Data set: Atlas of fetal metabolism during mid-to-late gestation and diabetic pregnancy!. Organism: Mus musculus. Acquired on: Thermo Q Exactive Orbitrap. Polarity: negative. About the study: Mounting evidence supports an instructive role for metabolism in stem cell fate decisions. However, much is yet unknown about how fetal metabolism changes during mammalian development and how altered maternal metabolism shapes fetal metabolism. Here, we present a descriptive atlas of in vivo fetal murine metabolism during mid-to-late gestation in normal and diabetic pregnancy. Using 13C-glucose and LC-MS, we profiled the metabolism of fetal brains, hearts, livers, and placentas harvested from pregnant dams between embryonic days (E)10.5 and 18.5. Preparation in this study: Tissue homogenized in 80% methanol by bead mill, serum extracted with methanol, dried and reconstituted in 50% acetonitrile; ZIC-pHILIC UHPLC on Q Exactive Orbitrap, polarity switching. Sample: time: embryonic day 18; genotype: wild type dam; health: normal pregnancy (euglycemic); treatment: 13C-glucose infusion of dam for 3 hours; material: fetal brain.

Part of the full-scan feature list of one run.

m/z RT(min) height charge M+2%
697.7631 18.36 2.4e4 - -
183.0228 18.36 2.3e4 - -
99.0411 18.36 2.3e4 - -
704.7591 18.36 2.2e4 - -
131.9658 18.36 2.2e4 - -
633.2892 18.36 2.1e4 - -
127.0744 18.36 1.9e4 - -
144.9920 18.36 1.6e4 - -
99.9996 18.42 1.4e5 - -
134.9834 18.42 1.4e5 - -
182.9865 18.42 1.2e5 - -
100.9948 18.42 9.4e4 - -
122.9701 18.42 6.1e4 - -
147.9606 18.42 5.3e4 - -
82.9728 18.42 5.0e4 - -
143.0304 18.42 3.6e4 - -
715.7491 18.42 3.3e4 - -
253.9251 18.42 3.1e4 - -
100.9897 18.42 3.0e4 - -
885.6876 18.42 3.0e4 - -
768.7310 18.42 2.9e4 - -
188.9444 18.42 2.5e4 - -
122.9564 18.42 2.4e4 - -
140.9938 18.42 2.1e4 - -
449.8574 18.42 2.0e4 - -
270.9403 18.42 1.9e4 - -
375.8660 18.47 2.0e5 - -
840.6924 18.47 1.4e5 - -
620.7782 18.47 1.1e5 - -
946.6568 18.47 9.2e4 - -
567.7965 18.47 9.0e4 - -
673.7598 18.47 8.2e4 - -
726.7418 18.47 8.1e4 - -
100.9872 18.47 8.0e4 - -
587.7923 18.47 7.9e4 - -
693.7551 18.47 7.3e4 1 -
640.7740 18.47 7.3e4 1 -
122.9797 18.47 6.5e4 - -
746.7394 18.47 6.2e4 - -
160.9626 18.47 4.9e4 - -
779.7236 18.47 4.7e4 1 -
799.7211 18.47 4.6e4 - -
832.7061 18.47 4.1e4 - -
662.7676 18.47 3.7e4 - -
874.6948 18.47 3.6e4 - -
461.8335 18.47 3.2e4 - -
609.7843 18.47 3.0e4 - -
184.9504 18.47 3.0e4 - -
99.0043 18.47 2.9e4 - -
164.9759 18.47 2.2e4 - -
355.8699 18.53 2.2e5 - -
456.8308 18.53 1.9e5 - -
628.7653 18.53 1.9e5 - -
522.8016 18.53 1.7e5 - -
562.7940 18.53 9.7e4 - -
182.9541 18.53 8.8e4 - -
500.8205 18.53 7.4e4 - -
100.9751 18.53 5.2e4 - -
101.0105 18.53 3.6e4 - -
288.8934 18.59 1.6e5 - -
472.8044 18.59 1.3e5 - -
538.7754 18.59 1.1e5 - -
187.9322 18.59 7.8e4 - -
100.9880 18.59 6.0e4 - -
246.9019 18.59 5.9e4 - -
328.8856 18.59 2.7e4 - -
182.9699 18.65 9.6e4 - -
178.9318 18.65 9.2e4 - -
222.9215 18.65 8.6e4 - -
388.8489 18.65 6.2e4 - -
328.8467 18.65 4.6e4 - -
266.9117 18.65 2.8e4 - -
464.7597 18.70 1.9e5 - -
382.8149 18.70 1.9e5 - -
426.8043 18.70 6.4e4 - -
216.9288 18.70 5.2e4 - -
466.7577 18.70 4.9e4 - -
384.8130 18.70 4.6e4 - -
306.8652 18.70 3.5e4 - -
269.8780 18.70 3.0e4 - -
398.7887 18.76 1.8e5 - -
262.8758 18.76 1.0e5 - -
161.9552 18.76 9.4e4 - -
404.8226 18.76 8.9e4 - -
344.8205 18.76 7.9e4 - -
564.7157 18.76 7.4e4 - -
160.9246 18.76 5.3e4 - -
542.7330 18.76 5.1e4 - -
504.7779 18.76 5.1e4 - -
602.6710 18.76 4.3e4 - -
520.7239 18.76 3.9e4 - -
536.6980 18.76 3.0e4 - -
444.7761 18.76 2.7e4 - -
158.9352 18.76 1.8e4 - -
94.9689 18.76 1.4e4 - -
116.9529 18.81 1.8e5 - -
480.7336 18.81 1.5e5 - -
116.9421 18.81 1.4e5 - -
72.9746 18.81 9.2e4 - -
442.7784 18.81 8.9e4 - -
580.6894 18.81 7.0e4 - -
482.7319 18.81 6.3e4 - -
680.6438 18.81 4.9e4 - -
116.9481 18.81 4.9e4 - -
400.7865 18.81 4.9e4 - -
158.9480 18.81 4.7e4 - -
116.9395 18.81 3.8e4 - -
642.6886 18.81 3.7e4 - -
582.6871 18.81 3.0e4 - -
238.8955 18.87 1.4e5 - -
244.9296 18.87 7.3e4 - -
154.9337 18.87 5.8e4 - -
203.9062 18.87 5.6e4 - -
116.9643 18.87 4.7e4 - -
376.8071 18.87 4.3e4 - -
196.9237 18.87 4.3e4 - -
618.6439 18.87 3.8e4 - -
796.5739 18.87 3.3e4 - -
141.9526 18.87 3.1e4 - -
508.7292 18.87 3.0e4 - -
718.5997 18.87 2.9e4 - -
516.7165 18.87 2.9e4 - -
509.7280 18.87 2.8e4 - -
224.8813 18.87 2.7e4 - -
362.7926 18.87 2.6e4 - -
244.8909 18.87 2.5e4 - -
384.8387 18.87 2.3e4 - -
320.8309 18.87 2.2e4 - -
118.9698 18.87 2.1e4 - -
874.4817 18.87 2.0e4 - -
139.9917 18.87 2.0e4 - -
406.8205 18.87 1.9e4 - -
540.7227 18.87 1.8e4 - -
497.7384 18.87 1.8e4 - -
682.6416 18.87 1.6e4 - -
177.9292 18.93 2.1e5 - -
458.7522 18.93 1.9e5 - -
496.7074 18.93 1.8e5 - -
115.9735 18.93 1.8e5 - -
97.9818 18.93 1.6e5 - -
256.8678 18.93 1.5e5 - -
430.7361 18.93 1.3e5 - -
520.7515 18.93 1.2e5 - -
512.6809 18.93 1.1e5 - -
422.7944 18.93 1.0e5 - -
360.8591 18.93 1.0e5 - -
400.8123 18.93 9.5e4 - -
194.9470 18.93 9.5e4 - -
285.8518 18.93 9.3e4 - -
382.8409 18.93 9.3e4 - -
174.9219 18.93 8.9e4 - -
658.6628 18.93 8.8e4 - -
498.7053 18.93 8.7e4 - -
558.7072 18.93 8.6e4 1 57
156.9374 18.93 8.6e4 - -
416.7605 18.93 8.5e4 - -
98.9466 18.93 8.4e4 - -
498.7700 18.93 6.6e4 - -
432.7340 18.93 5.9e4 - -
100.9626 18.93 5.6e4 - -
620.7069 18.93 5.2e4 - -
314.8485 18.93 4.7e4 - -
284.8832 18.93 4.6e4 - -
138.9212 18.93 4.1e4 - -
638.6795 18.93 3.8e4 - -
176.9365 18.93 3.4e4 - -
219.8799 18.93 3.3e4 - -
114.9782 18.93 3.3e4 - -
210.8796 18.93 3.3e4 - -
220.8506 18.93 3.1e4 - -
182.9959 18.93 3.1e4 - -
179.9273 18.93 3.1e4 - -
341.8175 18.93 3.1e4 - -
734.5739 18.93 3.1e4 - -
360.8332 18.93 3.0e4 - -
517.7151 18.93 2.8e4 - -
303.8237 18.93 2.7e4 - -
134.9234 18.93 2.6e4 - -
720.6620 18.93 2.5e4 - -
760.6157 18.93 2.3e4 - -
125.9577 18.93 2.2e4 - -
180.9500 18.93 2.1e4 - -
525.7019 18.93 1.9e4 - -
182.9029 18.93 1.9e4 - -
363.8256 18.93 1.9e4 - -
118.9413 18.93 1.8e4 - -
74.0229 18.93 1.7e4 - -
850.5016 18.93 1.6e4 - -
302.8549 18.93 1.5e4 - -
720.5977 18.93 1.3e4 - -
414.7625 18.99 2.0e5 - -
474.7259 18.99 1.9e5 - -
536.7254 18.99 1.8e5 - -
141.9714 18.99 1.5e5 - -
242.8929 18.99 1.5e5 - -
240.8552 18.99 1.2e5 - -
160.9700 18.99 9.5e4 - -
574.6808 18.99 9.0e4 - -
301.8256 18.99 8.9e4 - -
232.9030 18.99 8.6e4 - -
596.6633 18.99 8.3e4 - -
476.7240 18.99 8.0e4 - -
538.7234 18.99 7.4e4 - -
198.9343 18.99 7.2e4 - -
160.9405 18.99 7.2e4 - -
460.7504 18.99 7.2e4 - -
159.0043 18.99 6.7e4 - -
514.6790 18.99 6.5e4 - -
612.6365 18.99 6.2e4 - -
202.9157 18.99 5.9e4 - -
236.8996 18.99 5.6e4 - -
340.8105 18.99 5.6e4 - -
159.9632 18.99 5.6e4 - -
598.6613 18.99 5.5e4 - -
72.9654 18.99 5.0e4 - -
202.8993 18.99 5.0e4 - -
198.8934 18.99 4.8e4 - -
236.8465 18.99 4.7e4 - -
118.9996 18.99 4.7e4 - -
392.7809 18.99 4.6e4 - -
522.7495 18.99 4.6e4 - -
576.6788 18.99 4.1e4 - -
598.7256 18.99 4.0e4 - -
130.9731 18.99 3.9e4 - -
97.9630 18.99 3.8e4 - -
378.7662 18.99 3.7e4 - -
676.6343 18.99 3.6e4 - -
179.9085 18.99 3.5e4 - -
158.9095 18.99 3.3e4 - -
280.8476 18.99 3.3e4 - -
440.7663 18.99 3.3e4 - -
622.7055 18.99 3.2e4 - -
182.9082 18.99 3.1e4 - -
240.8612 18.99 2.9e4 - -
138.9893 18.99 2.9e4 - -
238.8827 18.99 2.9e4 - -
552.6729 18.99 2.8e4 - -
401.7807 18.99 2.8e4 - -
478.7218 18.99 2.5e4 - -
620.6420 18.99 2.5e4 - -
758.6185 18.99 2.3e4 - -
95.9942 18.99 2.3e4 - -
144.9532 18.99 2.2e4 - -
158.9680 18.99 2.2e4 - -
736.5713 18.99 2.1e4 - -
362.8569 18.99 1.6e4 - -
221.1799 18.99 1.4e4 - -
116.9533 19.05 2.0e5 - -
116.9538 19.05 1.8e5 - -
134.9680 19.05 9.8e4 - -
172.9150 19.05 8.9e4 - -
636.6810 19.05 7.9e4 - -
72.9747 19.05 7.3e4 - -
160.9402 19.05 6.5e4 - -
266.0086 19.05 5.5e4 - -
150.9572 19.05 5.5e4 - -
634.6183 19.05 4.7e4 - -
614.6345 19.05 4.7e4 - -
696.6182 19.05 4.5e4 1 74
154.9356 19.05 4.3e4 - -
660.6613 19.05 3.8e4 - -
567.6925 19.05 3.5e4 - -
627.6624 19.05 3.1e4 1 -
296.8213 19.05 3.1e4 - -
678.6372 19.05 3.1e4 - -
340.8272 19.05 2.4e4 - -
245.9755 19.05 2.2e4 - -
150.9449 19.05 2.1e4 - -
798.5723 19.05 2.1e4 - -
220.9265 19.05 2.1e4 - -
652.5900 19.05 1.7e4 - -
116.9631 19.11 7.1e4 - -
712.5912 19.11 3.9e4 - -
222.0186 19.11 3.3e4 - -
736.6365 19.11 3.2e4 - -
714.5900 19.11 3.1e4 - -
818.5537 19.11 3.0e4 - -
650.5916 19.11 2.2e4 - -
163.9489 19.11 1.8e4 - -
516.6765 19.11 1.5e4 - -
116.9656 19.16 7.2e4 - -
674.6361 19.16 6.3e4 - -
72.9701 19.16 3.6e4 - -
160.9672 19.16 3.4e4 - -
72.9756 19.16 2.5e4 - -
677.6394 19.16 1.8e4 - -
116.9262 19.16 1.8e4 - -
116.9504 19.22 6.2e4 - -
116.9233 19.22 5.2e4 - -
636.6163 19.22 3.4e4 - -
160.9325 19.22 2.1e4 - -
872.4835 19.22 1.9e4 - -
597.6610 19.22 1.8e4 - -
636.6485 19.22 1.7e4 - -
182.9443 19.28 3.5e4 - -
524.7029 19.28 2.0e4 - -
812.5472 19.28 1.5e4 - -
750.5467 19.28 1.4e4 - -
702.6236 19.28 1.2e4 - -
184.9857 19.40 3.5e4 - -
585.6713 19.40 1.8e4 - -
306.0740 19.40 1.2e4 - -
182.9377 19.45 6.7e4 - -
184.9881 19.45 3.0e4 - -
178.9012 19.45 1.6e4 - -
182.9351 19.57 1.1e5 - -
534.7068 19.57 1.4e4 - -
596.7059 19.57 1.1e4 - -
116.9702 19.62 6.9e4 - -
182.9872 19.68 1.0e5 - -
184.9504 19.68 2.9e4 - -
514.7058 19.68 1.8e4 - -
496.7509 19.68 1.4e4 - -
182.9536 19.74 8.4e4 - -
396.7927 19.74 2.1e4 - -
336.8063 19.74 1.9e4 - -
272.8355 19.74 1.7e4 - -
370.8020 19.74 1.7e4 - -
270.8467 19.74 1.1e4 - -
380.8196 19.80 2.8e4 - -
294.8491 19.80 2.3e4 - -
498.7342 19.80 2.0e4 - -
365.9638 19.80 1.9e4 - -
117.9527 19.80 1.6e4 - -
161.9425 19.80 1.4e4 - -
470.7572 19.80 1.4e4 - -
474.7716 19.80 1.2e4 - -
254.8607 19.85 4.3e4 - -
442.7653 19.85 2.0e4 - -
190.8897 19.85 1.6e4 - -
392.7715 19.85 1.4e4 - -
240.8810 19.85 1.3e4 - -
403.9193 19.85 1.3e4 - -
354.8164 19.85 1.2e4 - -
303.9640 19.85 1.1e4 - -
184.9419 19.85 1.1e4 - -
237.1323 19.85 1.1e4 - -
382.8151 19.91 4.0e4 - -
464.7599 19.91 3.8e4 - -
298.8744 19.91 3.8e4 - -
376.7961 19.91 2.3e4 - -
266.8909 19.91 1.8e4 - -
482.7582 19.91 1.4e4 - -
256.8938 19.91 1.4e4 - -
324.8536 19.91 1.4e4 - -
184.9765 19.91 1.1e4 - -
466.7579 19.91 1.1e4 - -
260.8778 19.97 1.6e5 - -
278.8754 19.97 3.7e4 - -
360.8222 19.97 2.7e4 - -
182.9415 19.97 1.6e4 - -
338.8422 19.97 1.2e4 - -
354.8280 19.97 1.1e4 - -
326.8489 20.03 7.5e4 - -
216.9291 20.03 5.3e4 - -
210.9240 20.03 4.9e4 - -
344.8487 20.03 2.6e4 - -
448.7862 20.03 2.3e4 - -
184.9674 20.03 2.0e4 - -
320.8313 20.03 2.0e4 - -
426.7926 20.03 1.6e4 - -
364.8455 20.03 1.6e4 - -
343.9563 20.03 1.3e4 - -
192.9138 20.03 1.3e4 - -
332.8630 20.03 1.3e4 - -
256.8616 20.03 1.3e4 - -
328.8469 20.03 1.3e4 - -
408.8042 20.03 1.3e4 - -
386.8234 20.03 1.2e4 - -
409.9274 20.03 1.1e4 - -
222.9087 20.08 3.1e4 - -
366.8412 20.08 3.0e4 - -
250.9167 20.08 2.5e4 - -
174.9159 20.08 1.7e4 - -
240.9199 20.08 1.6e4 - -
287.9904 20.08 1.6e4 - -
432.8116 20.08 1.5e4 - -
410.8189 20.08 1.3e4 - -
244.9038 20.14 1.1e5 - -
270.8911 20.14 5.0e4 - -
238.8869 20.14 5.0e4 - -
262.9015 20.14 3.9e4 - -
327.9824 20.14 2.1e4 - -
330.8571 20.14 1.9e4 - -
292.8729 20.14 1.6e4 - -
306.0008 20.14 1.5e4 - -
240.8880 20.14 1.3e4 - -
310.8827 20.14 1.2e4 - -
246.9021 20.14 1.1e4 - -
310.8752 20.20 5.2e4 - -
282.9009 20.20 2.6e4 - -
288.8931 20.20 2.5e4 - -
304.8581 20.20 1.6e4 - -
393.9535 20.20 1.3e4 - -
352.8383 20.20 1.1e4 - -
196.9298 20.26 1.2e4 - -
182.9958 20.32 2.6e4 - -
370.8498 20.32 2.4e4 - -
350.8674 20.32 2.0e4 - -
78.9572 20.32 1.7e4 - -
